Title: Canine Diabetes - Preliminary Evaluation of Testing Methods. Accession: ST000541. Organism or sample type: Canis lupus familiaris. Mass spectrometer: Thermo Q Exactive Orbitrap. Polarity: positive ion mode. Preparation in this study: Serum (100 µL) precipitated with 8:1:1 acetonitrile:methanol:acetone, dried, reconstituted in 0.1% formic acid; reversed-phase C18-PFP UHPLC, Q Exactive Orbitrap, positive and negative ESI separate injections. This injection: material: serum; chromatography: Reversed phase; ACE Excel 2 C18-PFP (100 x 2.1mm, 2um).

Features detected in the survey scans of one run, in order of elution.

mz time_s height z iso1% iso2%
218.0418 41 3.2e5 - - -
205.0919 41 3.2e5 - - -
238.8409 41 3.1e5 - - -
305.9596 41 2.7e5 - - -
240.8383 41 2.4e5 - - -
100.9168 41 2.2e5 - - -
79.9897 41 2.0e5 - - -
179.0900 42 8.9e5 - - -
398.7395 42 5.2e5 - - -
124.0367 42 4.8e5 - - -
159.1487 42 4.1e5 - - -
138.0523 42 2.8e5 - - -
165.9874 42 2.8e5 - - -
458.6957 42 2.1e5 - - -
156.8772 42 5.4e5 - - -
257.9982 42 4.9e5 - - -
271.0392 42 4.1e5 - - -
209.0896 42 3.3e5 - - -
556.6409 42 3.2e5 - - -
558.6378 42 3.2e5 - - -
216.8337 42 2.9e5 - - -
496.6855 42 2.6e5 - - -
560.6350 42 2.6e5 - - -
295.9309 42 2.5e5 - - -
259.9956 42 1.7e5 - - -
270.7968 42 1.4e6 - - -
142.9003 42 1.3e6 - - -
488.6540 42 1.2e6 - - -
490.6509 42 1.1e6 - - -
177.0242 42 1.1e6 - - -
76.0393 42 1.0e6 - - -
274.7908 42 9.9e5 - - -
376.7309 42 9.5e5 - - -
260.8139 42 9.4e5 - - -
214.8356 42 9.2e5 - - -
157.0735 42 9.1e5 - - -
212.8385 42 8.8e5 - - -
428.6983 42 8.6e5 - - -
434.6894 42 8.4e5 - - -
388.7107 42 7.6e5 - - -
318.7724 42 7.3e5 - - -
390.7076 42 6.9e5 - - -
116.0704 42 6.6e5 - - -
330.7521 42 6.6e5 - - -
332.7492 42 5.6e5 - - -
446.6696 42 5.0e5 - - -
237.9723 42 4.7e5 - - -
448.6667 42 4.6e5 - - -
328.7554 42 4.6e5 - - -
403.8161 42 4.1e5 - - -
207.9715 42 3.5e5 - - -
386.7136 42 3.5e5 - - -
171.0163 42 3.2e5 - - -
112.0365 42 2.8e5 - - -
347.8541 42 2.8e5 - - -
401.8189 42 2.8e5 - - -
519.7338 42 2.6e5 - - -
405.8130 42 2.3e5 - - -
158.0920 42 2.3e5 - - -
315.9570 42 2.3e5 - - -
176.1153 42 1.2e6 - - -
285.9019 42 1.1e6 - - -
287.8993 42 8.5e5 - - -
494.8415 42 7.8e5 - - -
185.9594 42 7.1e5 - - -
224.1125 42 6.9e5 - - -
229.9405 42 6.4e5 - - -
343.8603 42 6.2e5 - - -
205.1542 42 5.8e5 - - -
345.8573 42 5.8e5 - - -
496.8384 42 4.6e5 - - -
492.8443 42 4.3e5 - - -
461.7753 42 3.3e5 - - -
328.9975 42 2.6e5 - - -
172.0575 42 2.3e5 - - -
124.8970 42 2.1e5 - - -
301.8760 42 2.1e5 - - -
376.9268 42 1.3e6 - - -
378.9242 42 1.2e6 - - -
306.9566 42 8.6e5 - - -
225.0338 42 7.9e5 - - -
308.9532 42 5.4e5 - - -
221.9876 42 5.3e5 - - -
380.9213 42 5.1e5 - - -
250.9954 42 5.0e5 - - -
364.9151 42 4.8e5 - - -
366.9120 42 4.6e5 - - -
184.1080 42 4.0e5 - - -
322.9628 42 3.9e5 - - -
259.0273 42 3.3e5 - - -
424.8701 42 2.8e5 - - -
255.0586 42 2.6e5 - - -
180.0029 42 2.4e5 - - -
243.9173 42 2.3e5 - - -
482.8280 42 2.3e5 - - -
289.8956 42 2.1e5 - - -
422.8732 42 1.9e5 - - -
184.0728 42 1.8e5 - - -
84.0441 43 1.1e6 - - -
350.0482 43 1.0e6 - - -
207.0133 43 8.2e5 - - -
338.0354 43 6.8e5 - - -
408.0067 43 5.6e5 - - -
316.9835 43 4.9e5 - - -
429.0609 43 3.4e5 - - -
395.9940 43 2.8e5 - - -
244.0783 43 2.7e5 - - -
264.9726 43 2.2e5 - - -
410.0033 43 2.2e5 - - -
294.9992 43 2.1e5 - - -
417.0488 43 2.0e5 - - -
329.0349 43 1.9e5 - - -
271.0769 43 7.6e5 - - -
150.0755 43 7.4e5 - - -
214.0557 43 7.3e5 - - -
316.0541 43 7.1e5 - - -
115.0752 43 4.7e5 - - -
359.0905 43 4.4e5 - - -
371.1022 43 3.5e5 - - -
88.0392 43 2.3e5 - - -
355.1532 43 1.9e5 - - -
251.0354 43 1.8e5 - - -
101.0708 43 8.5e5 - - -
114.5621 43 5.0e5 - - -
337.1080 43 3.8e5 - - -
225.1207 43 3.2e5 - - -
129.0657 43 2.3e5 - - -
361.1577 43 2.2e5 - - -
245.0789 43 2.0e5 - - -
148.0731 43 1.2e6 - - -
205.0675 43 7.3e5 - - -
215.0686 43 4.7e5 - - -
134.0446 43 2.2e5 - - -
229.1404 43 2.2e5 - - -
203.3538 43 2.0e5 - - -
338.1416 43 1.9e5 - - -
99.0439 43 5.7e5 - - -
206.1236 43 3.1e5 - - -
265.0686 43 7.6e5 - - -
96.0674 43 6.5e5 - - -
109.0757 43 5.1e5 - - -
170.3234 43 4.3e5 - - -
81.0443 43 3.6e5 - - -
342.1381 43 3.4e5 - - -
115.0387 43 3.1e5 - - -
210.0867 43 2.8e5 - - -
349.1206 43 2.7e5 - - -
157.1335 43 2.5e5 - - -
168.0653 43 2.0e5 - - -
121.0624 43 1.8e5 - - -
109.0282 44 1.2e6 - - -
204.0856 44 4.4e5 - - -
129.0545 44 3.3e5 - - -
135.0646 44 2.8e5 - - -
290.0745 44 2.6e5 - - -
169.8627 44 2.4e5 - - -
195.0854 44 4.0e5 - - -
183.0855 44 2.8e5 - - -
153.0346 44 2.7e5 - - -
81.0335 44 2.6e5 - - -
154.0472 44 1.1e6 - - -
153.0754 44 4.4e5 - - -
265.0224 44 2.6e5 - - -
167.0215 44 1.8e5 - - -
174.0187 44 6.8e5 - - -
390.1041 44 5.9e5 - - -
152.0371 44 5.4e5 - - -
357.1062 44 2.6e5 - - -
86.0599 44 2.2e5 - - -
229.0486 44 1.8e5 - - -
296.0650 44 6.0e5 - - -
217.0674 44 4.3e5 - - -
186.0536 44 2.5e5 - - -
255.1179 44 2.1e5 - - -
332.1440 44 2.0e5 - - -
240.1310 45 5.6e5 - - -
468.1401 45 5.1e5 - - -
245.0734 45 1.1e6 1 7 -
263.0844 45 3.4e5 - - -
95.0599 45 1.9e5 - - -
446.1576 45 1.9e5 - - -
78.0662 45 1.8e5 - - -
212.1023 45 1.7e5 - - -
334.1032 45 1.7e5 - - -
263.1105 45 1.3e6 1 11 -
154.1335 45 9.2e5 1 10 -
150.1121 45 1.3e6 - - -
204.0085 45 9.0e5 1 5 12
302.1338 45 3.7e5 1 9 -
210.9674 45 2.9e5 - - -
262.0153 45 2.2e5 - - -
214.0582 46 1.3e6 1 6 6
83.0215 46 1.3e6 - - -
191.1385 46 1.2e6 1 8 -
170.0420 46 8.4e5 1 4 -
178.1069 46 7.3e5 - - -
353.0798 46 4.1e5 - - -
205.0237 46 3.8e5 - - -
102.0660 46 3.0e5 - - -
74.0232 46 2.5e5 - - -
